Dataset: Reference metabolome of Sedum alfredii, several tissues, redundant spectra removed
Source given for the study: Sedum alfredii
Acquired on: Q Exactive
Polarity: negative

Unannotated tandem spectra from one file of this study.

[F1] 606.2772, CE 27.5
'59.014' '2'
'61.988' '100'

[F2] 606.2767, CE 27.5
'59.014' '3'
'61.988' '100'

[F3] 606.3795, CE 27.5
'61.988' '100'

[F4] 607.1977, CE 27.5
'78.959' '100'
'99.926' '14'
'115.921' '44'
'116.929' '28'
'150.980' '4'
'152.996' '29'
'172.954' '4'
'178.884' '16'
'179.892' '24'
'180.900' '24'
'196.895' '49'
'205.907' '4'
'235.918' '7'
'236.926' '17'
'279.233' '8'
'435.183' '5'
'499.155' '9'
'516.159' '7'
'559.177' '6'
'571.177' '11'
'589.190' '6'
'607.198' '86'

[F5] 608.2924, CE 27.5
'61.988' '100'

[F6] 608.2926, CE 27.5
'61.988' '100'

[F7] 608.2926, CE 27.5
'61.988' '100'

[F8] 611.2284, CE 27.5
'61.988' '2'
'134.037' '4'
'149.061' '5'
'152.995' '2'
'227.107' '2'
'238.063' '2'
'239.071' '2'
'256.074' '4'
'265.050' '13'
'267.102' '3'
'279.066' '8'
'280.074' '63'
'281.077' '4'
'283.096' '2'
'294.090' '3'
'295.097' '45'
'311.092' '7'
'312.100' '21'
'313.108' '100'
'314.112' '6'
'593.218' '2'
'611.223' '8'

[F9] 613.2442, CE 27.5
'109.029' '3'
'122.037' '2'
'123.045' '9'
'131.050' '3'
'134.037' '5'
'135.045' '2'
'137.061' '5'
'149.061' '8'
'150.032' '46'
'164.048' '2'
'165.056' '100'
'166.059' '3'
'297.113' '8'
'315.124' '16'
'613.244' '3'

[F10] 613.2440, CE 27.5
'109.029' '3'
'123.045' '9'
'131.050' '4'
'134.037' '5'
'135.045' '2'
'137.061' '5'
'149.025' '2'
'149.061' '9'
'150.032' '44'
'164.048' '2'
'165.056' '100'
'166.059' '3'
'297.113' '9'
'315.124' '15'
'613.241' '5'

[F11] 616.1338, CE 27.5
'96.009' '12'
'96.960' '11'
'98.956' '8'
'99.926' '49'
'100.926' '3'
'100.934' '4'
'109.934' '3'
'115.921' '32'
'116.929' '100'
'117.929' '4'
'140.929' '2'
'196.942' '13'
'281.048' '14'
'309.043' '10'
'310.048' '2'
'325.038' '3'
'509.113' '3'
'513.107' '13'
'514.110' '2'
'536.122' '7'
'580.112' '3'
'616.134' '33'

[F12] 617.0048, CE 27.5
'59.014' '100'
'115.025' '7'
'117.005' '6'
'132.982' '5'
'159.015' '66'
'174.992' '43'
'201.026' '13'
'217.003' '94'
'274.993' '6'
'290.972' '4'
'301.026' '31'
'302.028' '4'
'317.004' '69'
'318.005' '4'
'332.982' '22'
'359.015' '5'
'374.992' '39'
'459.016' '7'
'474.993' '38'
'475.994' '3'
'556.983' '48'
'557.984' '8'
